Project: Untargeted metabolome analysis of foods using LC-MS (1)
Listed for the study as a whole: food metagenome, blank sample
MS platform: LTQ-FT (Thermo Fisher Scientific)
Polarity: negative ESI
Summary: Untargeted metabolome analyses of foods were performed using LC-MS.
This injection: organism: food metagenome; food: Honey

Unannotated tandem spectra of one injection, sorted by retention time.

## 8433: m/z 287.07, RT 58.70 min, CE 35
142.90;100%
269.11;95%
225.17;89%
125.06;64%
243.21;60%
167.14;59%
112.95;43%
272.00;41%
259.33;38%
184.91;34%

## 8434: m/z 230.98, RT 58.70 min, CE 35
213.07;100%
187.11;83%
169.04;25%
171.20;19%
147.18;18%
203.20;17%
194.96;16%
185.15;14%
201.34;14%
143.13;12%

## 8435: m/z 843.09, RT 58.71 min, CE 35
722.50;100%
782.47;71%
778.31;60%
752.24;58%
451.53;58%
824.99;50%
796.89;49%
499.32;48%
797.68;47%
567.36;41%

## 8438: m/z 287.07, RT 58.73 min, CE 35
269.26;100%
243.07;34%
125.02;33%
143.02;16%
272.10;15%
112.86;13%
268.31;13%
179.01;12%
196.96;11%
225.08;10%

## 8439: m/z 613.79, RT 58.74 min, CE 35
493.37;100%
311.16;92%
569.73;84%
598.70;64%
451.30;58%
524.49;33%
371.83;31%
492.40;30%
467.15;30%
545.94;30%

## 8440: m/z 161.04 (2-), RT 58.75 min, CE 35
112.89;100%
100.88;57%
131.00;47%
143.02;46%
88.98;31%
72.99;15%
86.89;14%
82.98;14%
117.04;13%
96.94;11%

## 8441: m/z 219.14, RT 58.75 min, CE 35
201.09;100%
204.18;42%
111.01;6%
161.13;4%
74.74;4%
219.19;3%
128.99;2%
175.03;2%
186.17;2%

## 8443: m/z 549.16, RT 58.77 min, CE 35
503.23;100%
531.23;11%
489.31;8%
505.07;6%
513.13;5%
472.01;5%
423.29;4%
530.39;4%
348.31;4%
462.45;4%

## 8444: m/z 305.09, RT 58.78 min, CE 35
287.28;100%
286.36;24%
143.04;18%
243.18;15%
227.26;14%
161.03;10%
215.08;10%
269.23;10%
125.03;8%
245.20;6%

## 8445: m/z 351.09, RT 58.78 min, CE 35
305.17;100%
333.27;14%
307.28;12%
323.07;9%
173.05;6%
292.31;5%
332.19;4%
291.30;4%
248.24;3%
307.94;3%

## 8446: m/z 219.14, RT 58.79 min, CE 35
201.05;100%
204.13;38%
110.97;5%
186.07;4%
161.04;4%
189.14;3%
74.92;3%
175.13;2%

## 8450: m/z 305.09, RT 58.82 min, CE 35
287.30;100%
286.34;22%
243.20;14%
269.28;12%
142.93;11%
214.94;7%
227.21;7%
112.82;6%
161.08;6%
178.97;5%

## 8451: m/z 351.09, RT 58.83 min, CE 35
305.12;100%
333.31;15%
323.20;12%
292.38;7%
173.07;6%
255.31;5%
306.99;5%
270.20;4%
332.45;4%
178.86;3%

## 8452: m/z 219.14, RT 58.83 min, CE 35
201.09;100%
204.11;48%
161.20;5%
111.02;4%
186.07;4%
188.97;3%
175.05;2%

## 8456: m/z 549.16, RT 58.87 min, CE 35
503.30;100%
368.19;11%
472.20;7%
530.82;6%
424.95;6%
415.47;6%
487.42;4%
528.51;4%
341.22;4%
489.31;4%

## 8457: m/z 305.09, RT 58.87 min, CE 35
287.28;100%
286.25;19%
243.25;13%
143.00;12%
161.00;9%
227.11;9%
259.07;7%
215.13;6%
269.28;6%
113.00;5%

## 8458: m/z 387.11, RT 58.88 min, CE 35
341.05;100%
369.27;40%
343.39;16%
368.31;12%
351.27;9%
342.10;6%
325.03;6%
247.04;5%
287.38;5%
318.93;4%

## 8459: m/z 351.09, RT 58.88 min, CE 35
305.05;100%
323.14;14%
333.20;13%
307.20;8%
173.05;7%
292.01;6%
315.37;6%
332.31;3%
335.17;3%
293.16;2%

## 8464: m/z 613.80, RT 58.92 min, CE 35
566.88;100%
595.24;89%
557.39;74%
577.66;73%
570.26;62%
493.13;54%
395.14;51%
517.02;47%
468.20;47%
552.24;40%

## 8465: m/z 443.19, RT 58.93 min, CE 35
220.12;100%
264.06;72%
219.17;54%
263.08;36%
425.48;16%
398.06;14%
400.29;12%
202.17;11%
381.23;11%
426.29;10%

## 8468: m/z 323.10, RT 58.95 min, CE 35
160.99;100%
232.99;96%
305.12;56%
112.86;42%
142.94;27%
100.91;24%
178.99;23%
203.10;18%
221.12;16%
235.16;13%

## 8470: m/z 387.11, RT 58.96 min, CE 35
341.05;100%
368.69;21%
369.37;17%
343.20;8%
273.16;5%
322.81;5%
145.02;4%
351.06;4%
241.17;4%
325.20;4%

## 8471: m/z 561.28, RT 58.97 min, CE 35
517.38;100%
499.35;84%
455.41;36%
489.45;24%
543.27;10%
473.51;8%
439.07;2%
515.41;2%
531.16;2%

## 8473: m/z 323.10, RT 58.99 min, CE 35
161.03;100%
233.04;84%
305.19;38%
112.97;32%
143.01;21%
100.99;16%
178.98;15%
221.09;15%
202.98;12%
277.18;11%

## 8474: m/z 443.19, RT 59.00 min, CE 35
219.13;100%
262.95;77%
201.16;9%
178.92;9%
398.40;4%
399.20;4%
425.28;3%
204.05;3%
424.62;3%
160.91;2%

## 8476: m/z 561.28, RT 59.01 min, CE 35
517.44;100%
499.36;74%
455.46;17%
489.42;14%
473.36;8%
543.15;3%

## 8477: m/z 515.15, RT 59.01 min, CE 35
191.06;100%
323.29;25%
471.24;21%
351.25;21%
367.19;17%
341.20;16%
469.35;13%
366.24;7%
497.14;6%
285.88;6%

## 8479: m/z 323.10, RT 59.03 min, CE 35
160.93;100%
233.07;96%
305.10;42%
143.03;28%
113.01;27%
100.95;19%
221.04;19%
179.00;17%
235.21;14%
203.05;13%

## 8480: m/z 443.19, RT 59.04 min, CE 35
219.11;100%
263.07;65%
178.95;8%
425.03;7%
201.12;7%
423.07;3%
347.24;3%
398.35;3%
370.91;2%
421.30;2%

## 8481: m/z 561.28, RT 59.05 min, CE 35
517.36;100%
499.45;82%
455.40;22%
489.44;13%
473.37;13%
543.16;2%
525.28;2%
